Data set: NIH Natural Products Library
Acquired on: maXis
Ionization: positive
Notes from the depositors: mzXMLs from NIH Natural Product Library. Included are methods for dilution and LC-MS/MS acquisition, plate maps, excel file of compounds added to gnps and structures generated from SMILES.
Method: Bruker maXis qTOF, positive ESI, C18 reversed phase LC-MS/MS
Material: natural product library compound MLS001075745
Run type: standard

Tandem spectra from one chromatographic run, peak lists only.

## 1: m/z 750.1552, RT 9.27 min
strong (>30%): 709.3768 710.3787 711.3749
medium (5-30%): 387.2066 487.1737 653.3108 693.3444 694.3502 695.3452 696.3495 712.3738
weak (<5%): 147.1183 331.1417 333.0636 388.2122 442.2841 521.2119 632.4273 637.2865 654.3193 655.3127 713.3669

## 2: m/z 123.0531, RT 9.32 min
strong (>30%): 106.0649 107.0681

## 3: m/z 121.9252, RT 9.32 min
strong (>30%): 106.0646 107.0765 107.1108 108.0687
medium (5-30%): 106.9811

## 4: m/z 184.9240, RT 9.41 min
strong (>30%): 97.9712 98.9616 100.9558 101.9522 116.9569 116.9725 126.9715 130.9535 139.9866 154.0419 159.0872
medium (5-30%): 113.9608 114.9638 117.9556 118.9655 120.9465 128.9524 130.9740 148.9546 156.0567 160.9477 168.0179

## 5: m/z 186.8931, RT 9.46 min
strong (>30%): 97.9967 98.9604 99.9689 100.9324 100.9504 115.9559 116.9568 116.9719 118.9432 118.9681 120.9683 126.9710 128.9387 130.9488 145.9715 148.9466 149.0948 158.9791 159.9618 170.0801 171.0991 178.9238

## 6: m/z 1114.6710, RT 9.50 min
strong (>30%): 194.0325
medium (5-30%): 112.9643 169.1807 178.0278 195.0314 196.0291 202.0194 206.0134 215.0431 267.1537 286.8769 444.2110 587.1412 688.4686 817.6951 845.1835 860.9716 904.8970 907.5812 957.5983 1017.9095 1083.0145

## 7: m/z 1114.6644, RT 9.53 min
strong (>30%): 194.0330 196.0349
medium (5-30%): 133.9817 150.9989 178.0172 192.0128 195.0372 196.0863 202.0137 204.0357 206.0306 214.9177 335.0023 658.4620 679.6196 741.0256 744.0355 900.4662 941.4752 1002.4246

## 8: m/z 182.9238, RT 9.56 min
strong (>30%): 97.9699 100.9346 101.9336 111.9789 112.9540 113.9639 118.9435 119.9593 130.9741 133.9036 134.9417 169.0813
medium (5-30%): 101.9520

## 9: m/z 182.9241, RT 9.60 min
strong (>30%): 97.9679 113.9654 118.9380
medium (5-30%): 96.9789 98.9666 100.9145 100.9305 101.9327 101.9568 113.9332 114.9531 116.9720 122.9708 123.9505 126.9667 128.9365 131.9735 148.9783 156.1388 159.9594

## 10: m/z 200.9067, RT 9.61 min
strong (>30%): 96.9338 97.9693 100.9405 101.9505 114.0628 114.9573 122.9554 128.9547 130.9740 131.9686 135.9401 162.0226 171.0967 175.9785
medium (5-30%): 112.9576 118.1308 128.9727 145.9331 160.9149 173.9303

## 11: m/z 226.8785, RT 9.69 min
strong (>30%): 97.9516 97.9713 100.9306 100.9546 101.9502 107.0821 113.9631 114.9660 115.8533 118.9435 119.9590 120.9562 132.9678 141.9528 143.9517 156.9779 164.9416 179.9826 184.9630 198.9171 200.8503 225.1350

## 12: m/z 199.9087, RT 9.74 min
strong (>30%): 97.9634 105.1446 110.9785 112.9328 116.9247 116.9785 128.8553 128.9434 131.9759 132.9793 135.9425 138.9525 144.9563 148.9760 156.9806 157.9600 174.9741 178.9188 184.1045 185.9292 196.9068
medium (5-30%): 112.9561

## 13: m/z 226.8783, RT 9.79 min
strong (>30%): 97.9416 98.9566 104.9588 107.0531 115.9667 120.9576 134.9509 135.9469 138.9707 139.9794 143.9323 145.9330 145.9522 150.9157 155.8925 156.9679 159.9794 166.9591 168.9270 184.9732 185.8637 197.9999

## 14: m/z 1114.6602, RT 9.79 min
strong (>30%): 194.0352
medium (5-30%): 96.9553 150.0099 158.9364 158.9691 178.0198 183.0121 192.0328 193.7909 195.0365 196.0313 198.0391 369.1668 550.1552 628.6144 730.9124 751.5350 882.0940 901.6309 909.5967 964.7744 1026.5189

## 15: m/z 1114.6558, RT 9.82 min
strong (>30%): 194.0334
medium (5-30%): 107.9652 112.0819 131.1015 150.9719 177.0837 194.7785 195.0369 196.0330 705.7410 705.8415 734.9212 767.1436 795.6217 818.4294 835.1570 875.9042 881.9582 894.7833 924.1387 966.5000
weak (<5%): 841.0052

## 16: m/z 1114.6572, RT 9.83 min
strong (>30%): 194.0310 195.0400 196.0351
medium (5-30%): 114.1011 180.0706 197.0882 542.9111 600.7421 625.8087 710.6938 787.1176 795.0441 840.7692 843.5126 874.8331 883.5554 890.1699 906.9583 933.0973 944.0177 952.7333 976.8427

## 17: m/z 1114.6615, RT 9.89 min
strong (>30%): 194.0366 194.0558 196.0286
medium (5-30%): 112.0905 161.0135 175.0347 192.0221 193.0052 769.9258 790.9984 804.5856 955.4579 961.9717 996.9326
weak (<5%): 676.3558

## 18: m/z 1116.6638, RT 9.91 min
strong (>30%): 194.0339 196.0333
medium (5-30%): 102.0594 126.1428 148.9760 192.0191 195.0233 195.0409 195.9778 811.4988 874.5453 889.7432 923.1057
weak (<5%): 178.0280

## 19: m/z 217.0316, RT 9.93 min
strong (>30%): 116.9333 129.0089 130.9694 131.9712 176.9276
medium (5-30%): 178.9586

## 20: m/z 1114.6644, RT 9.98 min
strong (>30%): 192.0109 194.0350 196.0355 917.5385
medium (5-30%): 150.9892 176.0260 178.0306 195.7911 196.1227 197.0323 279.1995 440.8871 539.9798 590.0776 609.8009 758.5415 819.5352 844.5422 881.4863 1035.3132
weak (<5%): 1011.3206
